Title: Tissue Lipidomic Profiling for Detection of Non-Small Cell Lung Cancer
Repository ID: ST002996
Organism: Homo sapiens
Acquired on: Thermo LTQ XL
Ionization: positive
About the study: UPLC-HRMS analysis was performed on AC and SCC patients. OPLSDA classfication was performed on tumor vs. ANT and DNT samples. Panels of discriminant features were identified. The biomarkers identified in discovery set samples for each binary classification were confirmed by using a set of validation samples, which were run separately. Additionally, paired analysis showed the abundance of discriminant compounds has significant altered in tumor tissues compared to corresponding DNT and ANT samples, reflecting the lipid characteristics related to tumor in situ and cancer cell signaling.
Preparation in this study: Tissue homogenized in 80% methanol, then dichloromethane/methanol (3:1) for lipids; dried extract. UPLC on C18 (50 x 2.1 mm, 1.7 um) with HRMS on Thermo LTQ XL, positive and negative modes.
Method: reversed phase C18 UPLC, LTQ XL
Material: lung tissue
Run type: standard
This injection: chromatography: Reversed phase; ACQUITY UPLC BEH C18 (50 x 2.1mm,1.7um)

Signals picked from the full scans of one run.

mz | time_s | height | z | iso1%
924.2899 | 801 | 5.7e5 | 1 | 50
763.2172 | 801 | 4.2e5 | - | -
647.4581 | 802 | 1.0e7 | 1 | 48
698.2543 | 802 | 2.9e6 | 1 | 64
773.3544 | 802 | 1.6e6 | 1 | 46
505.4209 | 802 | 7.1e5 | 1 | 33
750.4063 | 802 | 5.9e5 | 1 | 53
923.2901 | 802 | 5.5e5 | - | -
796.6291 | 802 | 5.5e5 | - | -
181.1014 | 802 | 4.1e5 | - | -
789.6688 | 803 | 6.3e5 | 1 | 49
457.4359 | 803 | 5.2e5 | - | -
770.6133 | 803 | 4.9e5 | - | -
444.3977 | 803 | 4.1e5 | - | -
688.6076 | 804 | 4.4e5 | - | -
693.5632 | 806 | 1.7e6 | 1 | 48
434.3238 | 806 | 5.3e5 | - | -
592.4987 | 807 | 9.1e5 | - | -
392.2873 | 807 | 5.0e5 | - | -
122.0813 | 808 | 8.0e6 | - | -
684.2022 | 808 | 1.5e6 | - | -
799.5167 | 808 | 1.0e6 | 1 | 53
413.2658 | 808 | 8.4e5 | - | -
1069.7776 | 808 | 6.2e5 | 1 | 38
794.5613 | 809 | 1.6e6 | 1 | 42
223.1483 | 809 | 4.2e5 | - | -
593.5974 | 810 | 7.3e5 | 1 | 51
744.5917 | 810 | 7.1e5 | - | -
751.5567 | 810 | 4.5e5 | - | -
508.5449 | 811 | 2.4e6 | 1 | 42
781.6370 | 811 | 1.1e6 | - | -
754.6176 | 811 | 7.1e5 | - | -
1027.5508 | 811 | 6.4e5 | 1 | 62
488.3943 | 811 | 6.4e5 | - | -
102.0918 | 813 | 5.0e6 | - | -
846.6201 | 813 | 4.3e5 | - | -
495.5692 | 813 | 4.3e5 | - | -
686.2004 | 815 | 8.2e5 | - | -
745.5951 | 815 | 6.6e5 | - | -
727.5653 | 815 | 4.5e5 | - | -
205.0681 | 816 | 6.8e6 | 1 | 7
749.5459 | 816 | 3.8e6 | 1 | 35
494.5654 | 816 | 1.1e6 | - | -
546.4875 | 816 | 7.2e5 | - | -
685.2031 | 817 | 1.1e6 | - | -
719.6287 | 817 | 9.4e5 | 1 | 64
722.6474 | 817 | 8.6e5 | - | -
846.2556 | 817 | 7.1e5 | 1 | 85
341.1084 | 817 | 6.6e5 | - | -
299.0615 | 817 | 5.2e5 | - | -
693.6117 | 817 | 5.2e5 | 1 | 50
355.0697 | 817 | 5.0e5 | - | -
797.6297 | 817 | 4.2e5 | - | -
832.2401 | 818 | 9.2e7 | 1 | 78
873.2659 | 818 | 6.9e6 | 1 | 85
859.2503 | 818 | 9.9e5 | 1 | 84
596.5961 | 818 | 5.0e5 | - | -
678.6391 | 818 | 4.8e5 | - | -
712.6074 | 820 | 1.2e6 | 1 | 40
744.5593 | 820 | 5.8e5 | 1 | 47
710.5175 | 820 | 4.7e5 | - | -
663.4532 | 821 | 5.0e7 | 1 | 48
738.6232 | 821 | 6.7e6 | - | -
778.6547 | 821 | 2.5e6 | 1 | 55
752.6388 | 821 | 2.0e6 | - | -
736.6076 | 821 | 1.5e6 | - | -
740.6309 | 821 | 1.1e6 | - | -
791.5618 | 821 | 9.0e5 | - | -
800.6276 | 821 | 7.9e5 | - | -
1046.7923 | 821 | 6.4e5 | - | -
648.6281 | 821 | 5.1e5 | - | -
746.5085 | 821 | 4.9e5 | - | -
720.5520 | 821 | 4.8e5 | - | -
619.5270 | 822 | 9.0e7 | 1 | 41
680.4796 | 822 | 1.6e7 | 1 | 48
635.5006 | 822 | 1.1e7 | 1 | 39
579.5342 | 822 | 1.0e7 | 1 | 39
614.5714 | 822 | 6.4e6 | 1 | 44
313.2733 | 822 | 1.5e6 | - | -
665.5818 | 822 | 1.3e6 | - | -
327.0778 | 822 | 9.5e5 | - | -
822.6916 | 822 | 9.4e5 | 1 | 67
341.3048 | 822 | 9.4e5 | - | -
537.5353 | 822 | 7.4e5 | 1 | 36
724.5101 | 822 | 7.2e5 | 1 | 42
677.5821 | 822 | 5.4e5 | - | -
605.5497 | 822 | 4.6e5 | - | -
710.5918 | 822 | 4.6e5 | - | -
796.6753 | 823 | 5.8e5 | 1 | 72
792.6704 | 824 | 1.7e6 | 1 | 53
522.5970 | 824 | 1.5e6 | 1 | 40
651.5666 | 824 | 8.9e5 | 1 | 45
737.6108 | 824 | 8.8e5 | - | -
814.6023 | 824 | 6.6e5 | - | -
629.3774 | 824 | 4.5e5 | - | -
122.0813 | 825 | 8.8e6 | - | -
121.1244 | 825 | 9.2e5 | - | -
792.6046 | 825 | 5.8e5 | - | -
765.6424 | 827 | 4.8e6 | - | -
737.5448 | 827 | 1.2e6 | - | -
996.3085 | 827 | 6.5e5 | 1 | 95
550.6282 | 827 | 6.1e5 | 1 | 47
669.5534 | 827 | 5.5e5 | - | -
734.6477 | 827 | 5.5e5 | - | -
801.6316 | 827 | 4.4e5 | - | -
695.6283 | 827 | 4.2e5 | - | -
722.5271 | 828 | 7.6e6 | - | -
694.4951 | 828 | 4.0e6 | - | -
739.6267 | 828 | 3.0e6 | - | -
591.4955 | 828 | 2.5e6 | - | -
753.6420 | 828 | 1.0e6 | - | -
745.5063 | 828 | 7.2e5 | - | -
1188.0327 | 828 | 4.8e5 | - | -
217.1071 | 828 | 4.4e5 | - | -
721.6441 | 829 | 1.6e6 | - | -
790.5585 | 829 | 1.3e6 | - | -
724.5333 | 829 | 1.2e6 | - | -
723.6591 | 829 | 8.7e5 | - | -
736.5423 | 830 | 2.7e6 | - | -
721.5940 | 830 | 2.6e6 | 1 | 52
764.5744 | 830 | 2.1e6 | 1 | 52
780.6333 | 830 | 2.1e6 | - | -
766.6477 | 830 | 1.6e6 | 1 | 31
709.6444 | 830 | 1.0e6 | 1 | 52
610.1838 | 830 | 8.0e5 | 1 | 60
716.6389 | 830 | 6.5e5 | 1 | 50
666.5851 | 830 | 5.4e5 | - | -
691.5975 | 830 | 5.2e5 | - | -
764.6391 | 831 | 9.3e6 | - | -
748.5423 | 831 | 6.4e6 | - | -
708.5128 | 831 | 2.9e6 | 1 | 50
695.4985 | 831 | 2.0e6 | - | -
760.6072 | 831 | 1.5e6 | - | -
687.4415 | 831 | 1.1e6 | - | -
733.6447 | 831 | 1.1e6 | - | -
787.6257 | 831 | 8.8e5 | - | -
267.0385 | 831 | 5.2e5 | - | -
759.5216 | 831 | 5.1e5 | 1 | 67
723.5297 | 832 | 3.8e6 | - | -
707.4904 | 832 | 1.4e6 | - | -
735.6596 | 832 | 8.2e5 | 1 | 49
721.5061 | 836 | 1.7e7 | - | -
685.4348 | 836 | 9.1e6 | 1 | 49
772.2729 | 836 | 5.9e6 | 1 | 70
621.5617 | 836 | 6.2e5 | - | -
692.6542 | 836 | 5.9e5 | 1 | 54
1068.7747 | 836 | 5.9e5 | 1 | 68
732.6486 | 836 | 5.2e5 | - | -
782.5466 | 836 | 5.2e5 | 1 | 53
701.4088 | 837 | 2.2e6 | 1 | 51
786.6217 | 837 | 1.7e6 | - | -
1027.5510 | 837 | 6.2e5 | 1 | 53
696.5019 | 837 | 4.8e5 | - | -
633.5398 | 837 | 4.5e5 | - | -
784.5266 | 838 | 3.7e6 | 1 | 56
655.5378 | 838 | 4.5e5 | 1 | 52
722.5056 | 839 | 4.7e6 | 1 | 35
482.9534 | 839 | 4.5e6 | 2 | 66
761.6121 | 839 | 5.6e5 | - | -
726.4618 | 841 | 8.0e5 | - | -
805.5786 | 841 | 5.0e5 | 1 | 53
684.6492 | 841 | 5.0e5 | - | -
814.6475 | 842 | 4.9e5 | - | -
874.6526 | 842 | 4.8e5 | - | -
906.2588 | 843 | 6.1e7 | 1 | 86
947.2849 | 843 | 6.3e6 | - | -
948.2853 | 843 | 6.2e6 | 1 | 80
100.6942 | 843 | 2.2e6 | - | -
100.8054 | 843 | 1.6e6 | - | -
100.9163 | 843 | 9.8e5 | - | -
100.8037 | 843 | 4.6e5 | - | -
587.5480 | 843 | 4.3e5 | - | -
536.5761 | 844 | 2.7e6 | 1 | 40
935.2665 | 844 | 7.4e5 | - | -
933.2689 | 844 | 6.2e5 | 1 | 89
341.1084 | 844 | 5.4e5 | - | -
922.2786 | 844 | 5.0e5 | 1 | 49
594.6293 | 844 | 4.8e5 | - | -
359.0281 | 844 | 4.2e5 | - | -
443.3945 | 846 | 7.7e5 | - | -
668.6538 | 849 | 5.1e5 | 1 | 54
676.6593 | 849 | 4.8e5 | 1 | 64
599.5797 | 850 | 4.7e5 | - | -
565.5664 | 851 | 9.1e5 | 1 | 41
647.5581 | 852 | 6.2e7 | 1 | 41
663.5315 | 852 | 9.0e6 | 1 | 41
607.5654 | 852 | 7.8e6 | 1 | 44
642.6025 | 852 | 5.8e6 | 1 | 44
341.3046 | 852 | 1.6e6 | 1 | 20
628.3738 | 852 | 1.1e6 | - | -
659.4060 | 852 | 9.4e5 | 1 | 48
698.6642 | 852 | 4.2e5 | - | -
598.5763 | 853 | 1.1e6 | - | -
620.5578 | 855 | 1.5e6 | - | -
846.2916 | 860 | 5.4e6 | 1 | 85
672.6256 | 862 | 5.0e5 | 1 | 60
721.5762 | 863 | 8.1e6 | 1 | 44
699.5948 | 863 | 7.3e6 | 1 | 47
820.6681 | 863 | 6.2e5 | 1 | 50
732.6158 | 863 | 6.0e5 | 1 | 42
